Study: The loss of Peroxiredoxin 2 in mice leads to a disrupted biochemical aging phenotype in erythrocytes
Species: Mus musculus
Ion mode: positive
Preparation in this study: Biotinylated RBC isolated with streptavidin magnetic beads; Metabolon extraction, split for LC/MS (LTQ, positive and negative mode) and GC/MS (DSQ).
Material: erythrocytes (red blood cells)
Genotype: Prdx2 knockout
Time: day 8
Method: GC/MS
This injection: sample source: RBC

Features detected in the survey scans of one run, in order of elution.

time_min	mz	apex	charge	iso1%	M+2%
6.78	160.3	7.2e4	-	-	-
6.78	146.4	1.3e5	-	-	-
6.78	69.2	9.8e4	-	-	-
6.78	66.0	9.1e4	-	-	-
6.78	130.9	6.1e4	-	-	-
6.79	188.2	7.5e4	-	-	-
6.80	170.2	6.1e4	-	-	-
6.82	146.4	7.8e4	-	-	-
6.82	86.1	1.2e5	-	-	-
6.83	193.2	6.5e4	-	-	-
6.83	120.2	5.9e4	-	-	-
6.84	68.5	6.0e4	-	-	-
6.85	65.8	6.4e4	-	-	-
6.86	193.1	9.1e4	-	-	-
6.86	281.2	1.2e5	-	-	-
6.87	221.2	8.0e4	-	-	-
6.87	59.1	8.3e4	-	-	-
6.88	144.2	1.2e5	-	-	-
6.88	280.6	6.9e4	-	-	-
6.90	145.5	8.4e4	-	-	-
6.90	72.0	2.0e5	-	-	-
6.90	217.0	1.0e5	-	-	-
6.90	216.1	9.1e4	-	-	-
6.90	189.2	8.4e4	-	-	-
6.90	306.2	6.0e4	-	-	-
6.90	203.4	2.5e5	-	-	-
6.90	188.1	2.1e5	-	-	-
6.90	278.1	2.0e5	-	-	-
6.90	116.1	2.0e5	-	-	-
6.90	216.3	1.7e5	-	-	-
6.90	148.1	1.4e5	-	-	-
6.90	117.0	1.1e5	-	-	-
6.90	131.1	1.0e5	-	-	-
6.90	114.0	9.8e4	-	-	-
6.90	115.2	9.4e4	-	-	-
6.90	299.2	8.9e4	-	-	-
6.90	279.2	7.9e4	1	30	-
6.90	103.0	7.7e4	-	-	-
6.90	132.6	7.2e4	-	-	-
6.90	101.1	6.7e4	-	-	-
